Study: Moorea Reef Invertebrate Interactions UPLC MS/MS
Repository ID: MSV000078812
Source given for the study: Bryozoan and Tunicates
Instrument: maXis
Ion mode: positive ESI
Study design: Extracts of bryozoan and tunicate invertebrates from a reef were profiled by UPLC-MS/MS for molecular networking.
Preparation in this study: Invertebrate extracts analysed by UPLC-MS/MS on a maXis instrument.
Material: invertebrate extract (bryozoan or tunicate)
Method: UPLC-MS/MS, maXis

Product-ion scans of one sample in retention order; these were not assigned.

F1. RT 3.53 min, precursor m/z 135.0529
strong (>30%): 91.056 97.960 116.935 118.056

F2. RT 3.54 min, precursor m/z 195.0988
strong (>30%): 118.056 138.962 138.989 141.961 142.999 150.987 152.948 156.958 156.973 161.975 170.966 174.974 180.000
medium (5-30%): 127.955

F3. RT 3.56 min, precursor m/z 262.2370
strong (>30%): 102.091 135.082 138.986 160.064 172.107 199.936 200.203 200.929 202.895 202.926 216.938 231.930 234.950 252.953

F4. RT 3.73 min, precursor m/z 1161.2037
strong (>30%): 240.192
medium (5-30%): 131.014 153.867 158.966 203.816 240.122 240.219 240.735 241.194 255.274 885.599 932.332 1019.002
weak (<5%): 648.478

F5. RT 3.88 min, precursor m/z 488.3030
strong (>30%): 322.918 330.909 336.855 344.365 368.888 369.947 375.137 397.350 401.002 428.850 428.901 446.865 470.281 488.298

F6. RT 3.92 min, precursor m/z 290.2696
strong (>30%): 118.082 140.029 181.053 193.092 198.233 200.944 216.941 228.229 234.947 242.237 259.169 265.897 275.129 288.294

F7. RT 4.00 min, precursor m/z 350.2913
strong (>30%): 146.116 244.227 288.252
medium (5-30%): 132.095 135.116 176.125 195.064 200.201 222.946 254.137 269.085 270.895 299.116 320.919

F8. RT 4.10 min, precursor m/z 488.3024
strong (>30%): 190.044 325.906 329.380 341.878 360.951 364.026 370.081 372.887 406.930 410.856 422.814 428.848 428.902 470.295

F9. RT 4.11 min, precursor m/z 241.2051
strong (>30%): 109.102 109.875 110.075 123.114 143.997 166.956 167.898 176.981 180.075 182.934 199.942 215.055 219.032 235.008

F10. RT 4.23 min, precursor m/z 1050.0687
strong (>30%): 126.022 127.072 129.054 240.091 742.667 774.172 809.809 918.259
medium (5-30%): 814.808 897.554 938.579 943.980 1016.901 1047.999

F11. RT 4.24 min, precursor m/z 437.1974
strong (>30%): 303.844 309.259 313.365 322.886 325.389 331.213 332.379 337.899 339.198 357.855 360.981 376.827 378.876 381.894

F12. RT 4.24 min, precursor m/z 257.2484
strong (>30%): 119.083 127.110 134.941 172.867 188.010 198.928 211.928 216.926 232.933 234.941 236.943 238.939 242.925 255.305

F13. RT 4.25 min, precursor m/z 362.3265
strong (>30%): 146.972 158.959 184.071 221.923 238.248 256.255 260.123 283.854 295.354 300.292 301.297 340.915 362.324
medium (5-30%): 305.858

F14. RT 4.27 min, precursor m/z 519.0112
strong (>30%): 133.064 196.958 338.104 359.083 368.957 377.858 395.476 400.388 424.472 424.996 451.508 458.815 494.256 507.505

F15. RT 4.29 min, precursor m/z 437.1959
strong (>30%): 84.069 129.050 145.101 291.236 303.128 304.888 304.923 324.865 331.209 351.144 358.853 399.481 435.263 437.193

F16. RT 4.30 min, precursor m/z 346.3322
strong (>30%): 132.102 158.909 194.900 208.864 230.137 231.896 233.890 244.847 249.950 258.279 259.165 284.297 285.294 320.891

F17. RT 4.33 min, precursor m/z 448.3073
strong (>30%): 182.192 209.138 227.153 245.218 309.154 320.243 321.875 343.044 348.986 350.865 359.886 385.849 387.069 414.842

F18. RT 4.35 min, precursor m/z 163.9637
strong (>30%): 106.961 113.999 115.971 116.967 122.016 124.973 133.978 134.083 134.948 134.991 137.989 142.988 144.979 163.960

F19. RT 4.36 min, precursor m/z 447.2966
strong (>30%): 447.291
medium (5-30%): 163.960 181.966 183.079 223.930 320.898 321.979 337.246 341.157 360.868 386.912 389.860 391.020 413.289

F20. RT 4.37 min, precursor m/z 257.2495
strong (>30%): 102.995 133.988 140.930 151.048 161.985 176.899 178.987 182.952 186.885 199.070 212.919 231.932 234.945 252.959

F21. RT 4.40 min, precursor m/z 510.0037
strong (>30%): 144.071 262.061 350.031 379.895 388.353 397.853 418.986 419.055 424.468 427.900 430.141 431.843 448.837 472.861

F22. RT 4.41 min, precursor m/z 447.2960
strong (>30%): 158.077 173.131 175.189 190.115 225.161 227.180 250.139 332.855 336.891 344.320 345.913 389.040 432.860 445.292

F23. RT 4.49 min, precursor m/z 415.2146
strong (>30%): 107.086 119.086 133.069 190.915 203.119 292.906 305.174 307.356 313.207 320.885 325.906 337.253 390.918 391.724

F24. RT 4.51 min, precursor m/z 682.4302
strong (>30%): 437.196
medium (5-30%): 434.136 438.192 439.169 446.826 484.121 486.799 502.324 510.267 511.292 533.760 557.767 587.734 680.460

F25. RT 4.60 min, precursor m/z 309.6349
strong (>30%): 50.924 131.076 174.900 215.216 215.961 235.069 250.932 252.927 253.133 268.055 269.908 272.913 294.917 307.260

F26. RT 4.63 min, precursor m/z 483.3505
strong (>30%): 126.020 131.092 199.144 292.187 296.257 320.254 331.875 338.301 359.871 364.842 364.990 366.276 397.893 412.284

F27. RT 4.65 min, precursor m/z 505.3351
strong (>30%): 505.334
medium (5-30%): 84.910 104.108 294.367 341.205 356.897 360.203 360.369 371.391 398.826 428.825 429.857 485.917 486.281

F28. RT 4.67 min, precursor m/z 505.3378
strong (>30%): 505.334
medium (5-30%): 182.060 270.160 312.921 348.411 368.968 369.825 379.081 395.101 417.721 460.797 486.263 494.933 499.674

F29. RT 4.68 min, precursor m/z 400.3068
strong (>30%): 133.103 236.960 336.373 338.397 341.176 400.305
medium (5-30%): 77.107 194.839 233.085 283.214 332.873 350.865 369.867 378.175

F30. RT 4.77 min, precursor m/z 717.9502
strong (>30%): 412.282 430.296 431.301 448.302 466.305 488.297 504.256 556.575 648.238
medium (5-30%): 231.100 296.253 394.003 413.286 490.849

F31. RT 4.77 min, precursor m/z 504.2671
strong (>30%): 504.262
medium (5-30%): 119.087 185.981 204.132 300.832 320.126 368.167 420.821 443.184 443.271 453.887 462.230 472.507 486.250

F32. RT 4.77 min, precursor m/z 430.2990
strong (>30%): 107.086 119.083 133.062 133.101 147.119 158.081 181.120 209.129 221.139 227.145 241.192 263.212 338.252 382.325

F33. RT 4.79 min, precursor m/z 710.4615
strong (>30%): 437.190 438.197
medium (5-30%): 107.969 344.291 408.947 427.892 452.828 473.818 514.761 547.844 559.398 578.775 627.794 675.027

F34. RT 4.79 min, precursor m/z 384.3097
strong (>30%): 244.266 256.295 304.864 311.186 327.373 331.214 384.310
medium (5-30%): 154.936 250.161 267.886 296.196 298.102 328.882 381.097

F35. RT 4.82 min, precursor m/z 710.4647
strong (>30%): 437.193 438.191
medium (5-30%): 98.923 104.108 158.127 177.045 341.168 437.128 439.212 453.162 503.469 527.263 645.751 676.670

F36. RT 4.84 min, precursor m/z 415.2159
strong (>30%): 119.086 121.103 135.081
medium (5-30%): 187.102 224.970 254.146 285.908 296.196 299.088 312.949 329.849 373.875 388.835 390.897

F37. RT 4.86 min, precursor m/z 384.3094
strong (>30%): 258.941 291.899 384.309
medium (5-30%): 123.079 136.082 183.087 310.902 313.198 315.202 328.889 331.216 342.235 346.902 381.929

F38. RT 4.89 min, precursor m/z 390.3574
strong (>30%): 131.005 149.026 210.057 226.929 254.870 285.303 312.922 328.323 329.341 339.848 342.323 348.901 357.912 370.891

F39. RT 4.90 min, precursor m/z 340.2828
strong (>30%): 192.943 206.906 214.944 218.873 225.911 236.912 242.920 245.876 261.936 264.880 278.900 279.888 294.873 340.279

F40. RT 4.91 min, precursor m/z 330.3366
strong (>30%): 98.100 139.045 140.918 180.083 187.027 189.165 245.901 246.248 270.242 277.907 279.099 306.885 312.316 330.336

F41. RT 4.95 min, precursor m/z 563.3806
strong (>30%): 563.374
medium (5-30%): 237.154 288.926 310.870 355.212 360.332 365.911 380.814 390.886 421.102 438.194 443.360 447.814 511.297

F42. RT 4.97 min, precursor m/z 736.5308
strong (>30%): 188.149 193.056 293.283 301.111 351.178 359.258 378.264 379.290 437.190 438.191 624.723 629.714
medium (5-30%): 463.351 478.849

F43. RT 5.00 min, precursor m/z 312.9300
strong (>30%): 128.958 136.930 209.950 219.948 224.204 228.874 232.927 249.777 256.040 260.923 265.878 276.908 290.897 295.912

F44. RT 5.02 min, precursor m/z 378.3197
strong (>30%): 104.072 132.105 134.944 174.125 208.882 212.233 226.103 228.980 286.270 287.285 287.764 296.251 328.893 355.898

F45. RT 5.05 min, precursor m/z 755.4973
strong (>30%): 184.077 340.280 341.283 342.294 488.099 652.202
medium (5-30%): 224.920 274.270 294.279 346.335 438.205 544.827 664.721 716.468

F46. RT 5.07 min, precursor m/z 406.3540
strong (>30%): 117.067 177.094 190.159 226.121 256.269 266.011 296.253 300.286 333.893 341.240 344.319 345.314 377.874
medium (5-30%): 146.115

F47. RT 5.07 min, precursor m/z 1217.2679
strong (>30%): 296.257
medium (5-30%): 265.855 279.787 292.021 295.820 296.210 297.258 298.257 305.132 320.307 437.187 1065.313 1067.164 1072.492

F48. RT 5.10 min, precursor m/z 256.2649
strong (>30%): 97.013 107.085 117.099 157.017 166.977 177.008 187.062 190.936 194.945 198.015 209.884 216.929 234.948 252.943

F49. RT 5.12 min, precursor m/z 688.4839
strong (>30%): 274.273
medium (5-30%): 83.071 134.110 275.282 276.291 286.137 296.256 311.253 314.140 371.177 580.768 586.337 622.905 651.232

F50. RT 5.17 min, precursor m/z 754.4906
strong (>30%): 340.280
medium (5-30%): 169.083 177.842 184.072 185.087 324.923 341.284 342.284 437.189 438.193 467.927
weak (<5%): 343.296 432.252 452.308

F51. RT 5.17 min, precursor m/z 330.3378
strong (>30%): 106.086 176.894 183.066 219.076 226.246 241.906 242.244 242.897 246.903 253.906 259.896 269.911 286.269 322.883

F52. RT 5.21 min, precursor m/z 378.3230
strong (>30%): 242.245 286.273 378.319
medium (5-30%): 101.079 118.089 132.101 210.128 243.255 274.274 287.276 330.297 330.833 340.302 360.307

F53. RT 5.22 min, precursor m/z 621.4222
strong (>30%): 621.415
medium (5-30%): 179.104 220.928 311.305 396.882 421.302 438.184 439.290 496.270 507.490 517.961 530.791 544.144 591.176

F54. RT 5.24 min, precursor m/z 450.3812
strong (>30%): 300.283 344.319 345.316 373.371 450.377
medium (5-30%): 176.125 181.023 190.146 254.147 304.374 306.888 329.246 413.035 439.356

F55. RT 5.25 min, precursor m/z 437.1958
strong (>30%): 437.191
medium (5-30%): 236.860 261.074 303.119 434.326
weak (<5%): 73.090 81.004 184.073 199.166 253.909 259.098 319.777 328.314 357.859

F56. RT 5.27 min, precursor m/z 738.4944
strong (>30%): 437.191 438.194
medium (5-30%): 184.078 274.937 292.116 301.930 310.274 364.167 410.847 417.986 424.857 437.066 439.200 704.381

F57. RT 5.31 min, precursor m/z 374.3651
strong (>30%): 234.850 312.322 313.327
medium (5-30%): 117.066 150.115 196.038 242.953 284.168 302.874 310.312 313.203 343.207 356.888 357.366

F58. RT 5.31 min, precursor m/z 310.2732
strong (>30%): 112.049 136.010 176.902 186.092 219.082 232.973 236.003 258.890 261.907 269.921 272.886 286.904 286.961 294.915

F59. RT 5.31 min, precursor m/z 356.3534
strong (>30%): 102.057 134.066 183.076 262.906 267.889 267.961 271.154 272.880 299.226 311.859 312.925 338.378 339.336 356.355

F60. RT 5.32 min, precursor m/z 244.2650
strong (>30%): 107.084 110.087 127.002 131.979 134.939 147.918 155.927 157.061 168.905 175.060 195.056 230.928 236.159 239.931

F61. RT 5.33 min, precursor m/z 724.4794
strong (>30%): 437.190
medium (5-30%): 205.133 401.763 407.211 429.799 438.194 439.202 485.772 548.789 558.256 570.261 582.725 706.066 722.475

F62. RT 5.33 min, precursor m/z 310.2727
strong (>30%): 120.952 179.989 198.009 221.121 231.948 276.908 294.916
medium (5-30%): 149.011 224.932 234.956 241.134 258.890 265.129 278.932

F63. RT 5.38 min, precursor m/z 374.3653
strong (>30%): 312.328
medium (5-30%): 119.994 129.874 223.018 242.240 264.932 268.303 282.869 291.902 309.168 313.329 324.326 354.337 356.920

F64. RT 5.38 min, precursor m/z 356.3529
strong (>30%): 222.902 356.353
medium (5-30%): 121.101 146.933 199.009 269.941 270.879 294.869 295.207 299.884 331.227 338.770 354.334 354.384

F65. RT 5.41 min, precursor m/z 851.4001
strong (>30%): 437.192 438.195
medium (5-30%): 184.073 368.862 388.691 419.247 436.701 439.140 439.199 440.199 649.319 699.848 708.414 807.974

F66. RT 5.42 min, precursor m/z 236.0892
strong (>30%): 127.008 133.112 145.017 169.086 175.026 182.995 188.023 193.035 198.932 212.108 218.102 218.943 219.169 220.174

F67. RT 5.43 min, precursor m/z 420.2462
strong (>30%): 138.061 146.119 224.943 245.153 295.194 311.024 325.888 342.901 350.385 356.347 357.363 376.278 418.388 420.241

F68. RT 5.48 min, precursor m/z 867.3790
strong (>30%): 453.168 454.169
medium (5-30%): 111.081 200.167 281.099 343.959 437.182 449.145 455.187 522.825 664.792 740.149 742.564 775.251

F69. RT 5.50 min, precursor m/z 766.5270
strong (>30%): 184.072 437.193 438.196
medium (5-30%): 437.703 455.312 543.194 547.151 579.580 583.196 594.267 623.834 649.239 670.740 677.188

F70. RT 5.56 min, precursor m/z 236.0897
strong (>30%): 51.926 74.986 98.977 107.085 135.112 156.101 161.093 177.008 207.015 212.961 216.938 219.206 225.081 234.219

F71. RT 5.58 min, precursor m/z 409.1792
strong (>30%): 108.087 145.099 169.086 185.049 289.894 314.306 315.314 322.308 341.250 344.376 359.252 368.889 388.934 406.354

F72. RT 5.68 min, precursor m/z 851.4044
strong (>30%): 437.192 438.194
medium (5-30%): 368.678 392.858 657.852
weak (<5%): 256.234 302.296 305.329 434.869 440.372 593.185 597.281 604.814 716.718

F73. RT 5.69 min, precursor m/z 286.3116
strong (>30%): 114.035 145.980 156.170 174.186 212.238 224.887 230.244
medium (5-30%): 183.909 196.107 206.940 218.102 221.029 244.932 245.938

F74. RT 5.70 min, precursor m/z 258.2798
strong (>30%): 96.022 104.005 128.992 170.961 173.988 184.203 190.975 194.920 198.919 199.914 234.948 240.273 258.276
medium (5-30%): 200.930

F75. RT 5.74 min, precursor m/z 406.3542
strong (>30%): 132.125 142.065 155.069 211.145 219.052 266.141 269.996 270.283 285.750 295.259 314.304 326.305 388.341 406.352

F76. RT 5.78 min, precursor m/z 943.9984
strong (>30%): 943.985
medium (5-30%): 314.164 407.399 437.182 558.894 660.701 727.363 784.471 784.688 793.494 808.620 815.892 833.059 835.921

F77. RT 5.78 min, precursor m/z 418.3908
strong (>30%): 119.085 356.350 418.391
medium (5-30%): 150.040 159.034 256.263 278.932 303.372 312.320 312.386 313.328 357.361 366.230 384.038

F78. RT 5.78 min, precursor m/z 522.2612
strong (>30%): 120.963 164.010 184.073 361.257 372.340 416.368
medium (5-30%): 194.027 339.972 385.849 417.388 417.444 420.835 439.278 481.229

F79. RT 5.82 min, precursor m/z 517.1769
strong (>30%): 517.172
medium (5-30%): 113.045 125.004 142.939 155.026 184.070 338.931 387.072 406.889 429.964 471.845 484.300
weak (<5%): 376.660 377.927

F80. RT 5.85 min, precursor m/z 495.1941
strong (>30%): 184.072
medium (5-30%): 163.110 185.078 205.954 221.026 231.160 277.085 313.122 337.179 352.879 361.313 389.176 405.278 437.190

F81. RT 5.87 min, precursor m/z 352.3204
strong (>30%): 101.108 102.089 106.092 149.052 156.003 208.000 225.113 235.954 248.938 295.915 307.885 334.107 336.327 336.383

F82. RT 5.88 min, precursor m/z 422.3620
strong (>30%): 263.012 313.208 420.380 422.360
medium (5-30%): 120.952 148.024 175.977 203.056 209.993 223.080 252.911 292.262 338.872 358.887

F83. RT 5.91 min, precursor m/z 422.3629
strong (>30%): 203.147 251.102 252.263 255.995 256.263 259.140 263.880 313.185 320.877 357.378 364.869 408.343 419.399 420.344

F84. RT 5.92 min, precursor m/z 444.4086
strong (>30%): 220.928 271.063 304.225 338.337 382.364 441.373 442.391 444.406
medium (5-30%): 237.157 241.272 292.102 329.878 380.347 441.460

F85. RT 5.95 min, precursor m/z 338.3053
strong (>30%): 165.049 172.940 180.921 184.011 224.914 229.110 242.281 242.919 250.926 279.923 286.926 294.919 296.939 336.347

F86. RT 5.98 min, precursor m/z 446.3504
strong (>30%): 236.148 338.341 382.367 444.400 446.350
medium (5-30%): 144.103 200.141 237.152 261.137 354.320 371.348 383.370 385.317 428.335

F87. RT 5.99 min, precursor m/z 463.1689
strong (>30%): 205.161 214.062 296.158 325.271 352.319 357.242 386.271 395.314 398.659 399.787 407.103 424.279 455.456 460.470

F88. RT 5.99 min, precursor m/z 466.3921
strong (>30%): 121.101 127.947 163.012 188.075 198.051 250.233 259.095 325.262 352.865 365.321 365.884 423.218 437.124 466.385

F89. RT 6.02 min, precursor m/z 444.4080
strong (>30%): 236.148 444.402
medium (5-30%): 97.048 103.118 146.117 261.151 266.257 317.094 338.346 357.870 382.366 383.364 385.271 442.387

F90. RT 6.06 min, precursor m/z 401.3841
strong (>30%): 338.340 339.343
medium (5-30%): 102.092 103.095 132.102 136.091 252.036 293.320 296.293 336.325 337.327 340.375 341.179 382.362

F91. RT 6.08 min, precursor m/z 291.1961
strong (>30%): 233.152 249.182
medium (5-30%): 97.985 136.928 147.116 162.953 180.945 203.108 217.058 217.158 228.071 234.149 242.259 250.189
